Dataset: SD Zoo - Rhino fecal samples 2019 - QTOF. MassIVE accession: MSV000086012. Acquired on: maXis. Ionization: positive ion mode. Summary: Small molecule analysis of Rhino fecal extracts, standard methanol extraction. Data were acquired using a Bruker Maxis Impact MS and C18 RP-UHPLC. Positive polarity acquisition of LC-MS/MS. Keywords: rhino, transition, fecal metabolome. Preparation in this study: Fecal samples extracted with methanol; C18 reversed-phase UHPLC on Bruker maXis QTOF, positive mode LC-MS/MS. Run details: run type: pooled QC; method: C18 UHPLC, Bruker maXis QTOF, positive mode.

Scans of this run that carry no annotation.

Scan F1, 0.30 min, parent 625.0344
strong (>30%): 622.0291
medium (5-30%): 477.9896 540.0067 623.0317
weak (<5%): 331.9547 351.9587 393.9702 413.9764 415.9724 455.9876 475.9947 541.0094 558.0170

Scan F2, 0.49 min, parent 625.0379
strong (>30%): 622.0287
medium (5-30%): 477.9899 540.0057 623.0320
weak (<5%): 331.9543 351.9599 393.9708 413.9756 415.9729 455.9886 457.9836 475.9953 541.0101 558.0161

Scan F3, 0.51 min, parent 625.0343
strong (>30%): 622.0287
medium (5-30%): 540.0067 623.0318
weak (<5%): 289.9431 331.9537 351.9594 393.9708 413.9771 415.9697 455.9883 475.9934 477.9900 541.0103 558.0167

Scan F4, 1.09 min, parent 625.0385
strong (>30%): 622.0291
medium (5-30%): 540.0068 623.0319
weak (<5%): 289.9435 331.9549 351.9613 393.9700 413.9767 415.9727 455.9890 475.9937 477.9905 541.0076 558.0176

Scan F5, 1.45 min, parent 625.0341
strong (>30%): 622.0286
medium (5-30%): 540.0062 623.0316
weak (<5%): 331.9537 351.9595 393.9710 413.9786 415.9723 455.9883 475.9929 477.9905 541.0097 558.0171

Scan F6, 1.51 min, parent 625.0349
strong (>30%): 622.0286
medium (5-30%): 477.9895 540.0065 558.0169 623.0320
weak (<5%): 289.9448 331.9537 393.9706 413.9779 415.9739 455.9888 475.9926 541.0082

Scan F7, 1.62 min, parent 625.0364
strong (>30%): 622.0286
medium (5-30%): 477.9893 540.0062 623.0313
weak (<5%): 289.9429 331.9551 351.9588 393.9711 413.9773 415.9726 455.9877 475.9940 541.0100 558.0172

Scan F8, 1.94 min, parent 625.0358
strong (>30%): 622.0286
medium (5-30%): 540.0067 623.0318
weak (<5%): 289.9432 331.9542 351.9609 393.9696 413.9762 415.9729 455.9897 475.9943 477.9892 541.0092 558.0164

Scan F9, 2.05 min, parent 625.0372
strong (>30%): 622.0293
medium (5-30%): 540.0059 623.0322
weak (<5%): 331.9530 351.9601 393.9708 413.9758 415.9737 455.9884 475.9928 477.9899 541.0103 558.0172

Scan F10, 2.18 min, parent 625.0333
strong (>30%): 622.0289
medium (5-30%): 540.0061 623.0315
weak (<5%): 289.9449 331.9552 351.9615 393.9709 413.9778 415.9722 455.9877 475.9933 477.9893 541.0087 558.0170

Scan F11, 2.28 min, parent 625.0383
strong (>30%): 622.0289
medium (5-30%): 477.9891 540.0056 623.0312
weak (<5%): 331.9554 351.9624 393.9701 413.9758 415.9717 455.9870 475.9949 541.0079 558.0165

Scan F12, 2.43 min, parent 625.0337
strong (>30%): 622.0289
medium (5-30%): 477.9895 540.0062 623.0317
weak (<5%): 289.9421 331.9549 351.9595 393.9701 413.9767 415.9708 455.9868 475.9932 541.0092 558.0161

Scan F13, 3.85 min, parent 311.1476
strong (>30%): 108.0445 156.0114 156.0771
medium (5-30%): 92.0508 154.0610 155.0687 173.0576 218.0236 245.1025
weak (<5%): 127.0488 141.0523 157.0186 157.0811 215.0570 230.0813 246.1061 253.1460 309.1645

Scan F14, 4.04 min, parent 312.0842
strong (>30%): 156.0111 156.0773
medium (5-30%): 92.0491 108.0457 123.0803 154.0611 155.0695 157.0169 157.0791 173.0581 181.0840 245.1014
weak (<5%): 99.0551 126.0688 158.0733 175.0308 179.0687 221.1179

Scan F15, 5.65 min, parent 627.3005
strong (>30%): 624.0350
medium (5-30%): 123.0815 177.0912 179.0705 181.0847 193.0827 195.0997 197.0786 237.1098 251.1232 281.1355 337.1610 367.1707 395.9764 479.9958 542.0089 561.0214 625.0340

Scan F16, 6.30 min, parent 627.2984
strong (>30%): 624.0325
medium (5-30%): 121.0613 123.0416 137.0561 177.0852 179.0679 181.0829 194.0889 197.0760 211.0958 237.1107 255.1200 267.0882 277.1398 295.1533 311.1573 341.1534 625.0341

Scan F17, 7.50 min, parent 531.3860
strong (>30%): 531.3870
medium (5-30%): 123.0425 181.0838 193.0852 197.0773
weak (<5%): 121.0629 123.0811 137.0583 153.0524 177.0957 195.1007 211.0958 221.1128 235.1306 255.1195 267.1185 268.1253 341.1538

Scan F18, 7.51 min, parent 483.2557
strong (>30%): 109.0675 111.0851 123.0411 153.0523 179.0687 179.1048 181.0842 193.0835 207.0988 209.0794 221.1145 223.0965 237.1133 277.1414 295.1092 295.1525 481.2541 483.2524

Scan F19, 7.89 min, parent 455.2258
strong (>30%): 121.0621 123.0421 123.0814 137.0586 153.0547 181.0819 195.0984 197.0787 209.0801 255.1178 267.1195
medium (5-30%): 165.0495 179.1021 193.0850 211.0904 237.1128 293.1367 327.1527

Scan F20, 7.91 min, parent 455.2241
strong (>30%): 121.0629 123.0435 135.0796 137.0579 179.0683 181.0836 193.0822 209.0793 237.1089 249.1087 265.1067 267.1229 325.1640 455.2292
medium (5-30%): 165.0536 207.1004 251.1303 255.1248

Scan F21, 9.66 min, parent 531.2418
strong (>30%): 123.0423 137.0574 181.0837 197.0797 255.1189
medium (5-30%): 165.0544 195.0992 209.0796 211.0956 237.1115 239.0903 267.1225 269.1358 329.1576 343.1743 529.2606 529.3463 529.4258

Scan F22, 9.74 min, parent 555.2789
strong (>30%): 123.0419 137.0571 181.0833 195.0970 197.0778 235.1276 237.1091 253.1022 295.1534 311.1477
medium (5-30%): 179.0689 193.0823 209.0764 211.0932 223.0939 251.1243 253.1396 307.1557

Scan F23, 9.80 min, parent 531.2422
strong (>30%): 123.0419 137.0597 181.0847 195.0979 197.0800 211.0938 255.1200 267.1201 529.4600
medium (5-30%): 151.0741 183.0643 193.0838 209.0779 251.1237 253.1023 269.1348 271.1143 329.1565

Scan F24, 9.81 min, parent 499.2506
strong (>30%): 123.0423 179.0702 181.0847 195.1001 197.0778 251.1236 255.1210
medium (5-30%): 121.0636 137.0582 179.1045 193.0844 223.0969 235.1283 237.1100 253.1051 295.1511 309.1713 497.2697

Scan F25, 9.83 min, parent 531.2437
strong (>30%): 123.0425 255.1202 529.4591
medium (5-30%): 121.0629 137.0589 179.0691 179.1034 181.0842 193.0874 195.0984 197.0767 209.0772 211.0926 237.1067 267.1191 271.1178 283.1153 529.2777

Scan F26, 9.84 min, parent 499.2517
strong (>30%): 121.0623 123.0422 137.0578 179.0685 179.1048 181.0835 195.0993 197.0797 223.0941 237.1099 251.1276 255.1220 295.1483
medium (5-30%): 183.0633 193.0842 209.0785 235.1313 497.2658

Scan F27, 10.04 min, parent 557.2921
strong (>30%): 123.0417 137.0578 177.0890 181.0834 193.0839 195.0996 197.0784 209.0784 223.0950 237.1104 253.1380 295.1547 311.1454 329.1572
medium (5-30%): 179.0700 255.1196 309.1673 557.2913

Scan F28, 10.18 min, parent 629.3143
strong (>30%): 123.0419 137.0589 179.0663 181.0829 193.0842 197.0786 209.0782 211.0961 237.1099 255.1208 295.1505 311.1471 327.1431 329.1579 627.5321
medium (5-30%): 183.0645 251.1255 323.1459

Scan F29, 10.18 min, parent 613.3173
strong (>30%): 123.0420 137.0582 181.0836 195.0993 197.0790 237.1091 255.1205 295.1524 329.1581
medium (5-30%): 121.0638 179.0685 183.0634 193.0834 211.0949 223.0957 251.1274 309.1318 311.1500

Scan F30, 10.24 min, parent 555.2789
strong (>30%): 123.0420 137.0584 181.0841 195.1006 237.1111 293.1371
medium (5-30%): 177.0885 179.0678 197.0790 209.0782 221.1166 223.0958 235.1332 251.1264 253.1036 255.1205 295.1507 311.1480
